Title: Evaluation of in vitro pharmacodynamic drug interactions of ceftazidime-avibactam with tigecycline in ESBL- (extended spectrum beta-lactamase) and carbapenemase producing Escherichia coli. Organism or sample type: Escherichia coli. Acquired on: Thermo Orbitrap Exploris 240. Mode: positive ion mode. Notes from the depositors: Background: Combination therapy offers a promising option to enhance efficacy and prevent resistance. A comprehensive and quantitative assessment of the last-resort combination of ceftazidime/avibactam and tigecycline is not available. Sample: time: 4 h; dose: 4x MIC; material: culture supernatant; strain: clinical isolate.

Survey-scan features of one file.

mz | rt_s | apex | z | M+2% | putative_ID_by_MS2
90.0548 | 532 | 3.2e7 | - | - |
132.0765 | 533 | 7.1e6 | 1 | - |
122.0808 | 535 | 1.8e8 | - | - |
261.1442 | 535 | 8.2e7 | 1 | 1 | C11H21N2O5+
283.1261 | 535 | 2.1e7 | 1 | - | C11H20N2NaO5+
104.0704 | 535 | 1.6e7 | - | - | C4H10NO2+
90.0548 | 536 | 4.9e7 | 1 | - |
122.0809 | 539 | 1.3e9 | 1 | - |
122.0809 | 540 | 1.4e9 | 1 | - |
104.0705 | 540 | 1.3e8 | 1 | 1 | C4H10NO2+
359.2648 | 541 | 1.3e8 | 1 | 2 | C17H35N4O4+
381.2468 | 541 | 2.3e7 | 1 | - |
104.0704 | 543 | 1.3e8 | 1 | - | C4H10NO2+
124.0851 | 543 | 8.0e6 | 1 | - |
122.0809 | 544 | 1.4e9 | - | - |
385.2554 | 544 | 1.1e7 | 1 | - | C17H33N6O4+
337.1477 | 544 | 1.0e7 | 1 | - | C13H22N4NaO5+
104.0704 | 546 | 7.4e7 | - | - | C4H10NO2+
217.1180 | 547 | 2.2e7 | - | - | C9H17N2O4+
122.0782 | 547 | 7.5e6 | - | - |
116.0705 | 551 | 3.0e7 | - | - | C5H10NO2+
86.0963 | 551 | 6.7e6 | - | - | C5H12N+
122.0809 | 552 | 3.0e8 | 1 | - |
261.1442 | 552 | 1.3e8 | 1 | 1 | C11H21N2O5+
283.1259 | 552 | 1.2e7 | 1 | - |
265.1214 | 552 | 8.2e6 | 1 | 4 |
132.0653 | 552 | 6.8e6 | 1 | - |
122.0809 | 556 | 2.2e8 | - | - |
116.0704 | 559 | 3.1e7 | - | - | C5H10NO2+
366.2132 | 560 | 1.9e7 | 1 | 2 |
104.0704 | 560 | 1.6e7 | - | - | C4H10NO2+
216.1340 | 562 | 5.0e7 | 1 | 1 | C9H18N3O3+
173.0918 | 562 | 1.3e7 | - | - | C7H13N2O3+
366.1690 | 562 | 6.3e6 | 1 | 2 | C14H28N3O6S+
267.1084 | 565 | 2.9e7 | 1 | - |
286.1505 | 567 | 6.1e7 | 1 | 1 | C11H20N5O4+
451.2658 | 568 | 1.3e7 | 1 | 3 |
173.0918 | 568 | 4.1e7 | 1 | 1 |
357.2492 | 570 | 1.3e7 | 1 | 2 |
70.0650 | 570 | 5.9e6 | - | - |
229.1180 | 571 | 1.1e7 | 1 | - | C10H17N2O4+
122.0809 | 574 | 1.1e8 | - | - |
116.0704 | 575 | 3.0e7 | - | - |
86.0962 | 575 | 5.9e6 | 1 | - | C5H12N+
122.0810 | 576 | 6.9e7 | 1 | - |
227.6547 | 579 | 1.3e7 | 2 | - |
86.0963 | 579 | 6.0e6 | - | - | C5H12N+
279.1005 | 580 | 2.9e7 | 1 | 4 |
263.1057 | 581 | 2.2e7 | 1 | 4 | C10H19N2O4S+
454.3018 | 582 | 6.5e7 | 1 | 3 | C22H40N5O5+
258.1445 | 584 | 1.3e8 | 1 | 1 | C11H20N3O4+
122.0810 | 585 | 6.4e7 | - | - |
287.1169 | 586 | 2.4e7 | 1 | 5 | C11H19N4O3S+
76.0391 | 587 | 8.0e6 | 1 | - |
387.2710 | 588 | 1.4e8 | 1 | 1 |
370.2082 | 588 | 2.9e7 | 1 | 1 |
385.2554 | 589 | 8.6e7 | 1 | 1 | C17H33N6O4+
340.1976 | 589 | 2.4e7 | 1 | 1 | C15H26N5O4+
193.1314 | 589 | 1.7e7 | 2 | - |
398.2030 | 589 | 6.2e6 | 1 | 2 |
122.0810 | 591 | 5.8e7 | - | - |
359.2649 | 594 | 2.3e7 | 1 | 2 |
348.1762 | 595 | 9.0e6 | 1 | 1 | C14H26N3O7+
286.1505 | 596 | 7.8e7 | 1 | 1 | C11H20N5O4+
371.2397 | 597 | 1.7e7 | 1 | 1 |
122.0810 | 599 | 4.9e7 | - | - |
423.2598 | 599 | 7.1e6 | 1 | 3 |
116.0704 | 600 | 2.7e7 | - | - |
247.1286 | 603 | 1.7e8 | 1 | 1 | Val-Glu, C10H18N2O5 [M+H]+
269.1103 | 603 | 6.2e6 | 1 | - |
122.0810 | 607 | 4.7e7 | 1 | - |
255.1449 | 607 | 3.8e7 | 1 | - | C11H19N4O3+
86.0963 | 607 | 5.9e6 | - | - | C5H12N+
357.2491 | 609 | 8.5e7 | 1 | 1 |
203.1024 | 609 | 5.9e6 | 1 | - |
244.1289 | 614 | 6.6e6 | 1 | - | C10H18N3O4+
269.1604 | 618 | 2.3e8 | 1 | - |
311.1233 | 618 | 1.8e7 | 1 | 1 |
122.0809 | 619 | 4.1e7 | - | - |
258.1444 | 620 | 5.0e7 | 1 | - | C11H20N3O4+
245.1128 | 620 | 2.4e8 | 1 | 1 | C10H17N2O5+
334.1604 | 621 | 8.1e6 | 1 | 2 |
398.2029 | 622 | 3.9e7 | 1 | 2 |
460.3123 | 622 | 6.1e6 | 1 | 3 | C21H42N5O6+
340.1974 | 623 | 1.3e7 | 1 | 2 | C15H26N5O4+
322.1868 | 626 | 8.4e7 | 1 | 1 |
454.3018 | 626 | 1.3e7 | 1 | 3 | C22H40N5O5+
326.1818 | 632 | 1.2e7 | 1 | - |
122.0810 | 639 | 3.6e7 | - | - |
116.0705 | 639 | 2.4e7 | - | - |
331.2335 | 641 | 1.9e7 | 1 | 2 | C15H31N4O4+
288.2025 | 642 | 2.8e8 | 1 | - | C12H26N5O3+
322.1868 | 642 | 8.7e7 | 1 | 1 |
132.1017 | 644 | 1.1e7 | - | - | C6H14NO2+
122.0810 | 646 | 3.7e7 | - | - |
116.0704 | 646 | 2.7e7 | - | - |
437.2501 | 646 | 1.4e7 | 1 | 3 |
186.1235 | 648 | 2.2e7 | 2 | - |
371.2395 | 649 | 6.8e7 | 1 | 1 | C16H31N6O4+
130.0496 | 652 | 3.4e7 | 1 | - | C5H8NO3+
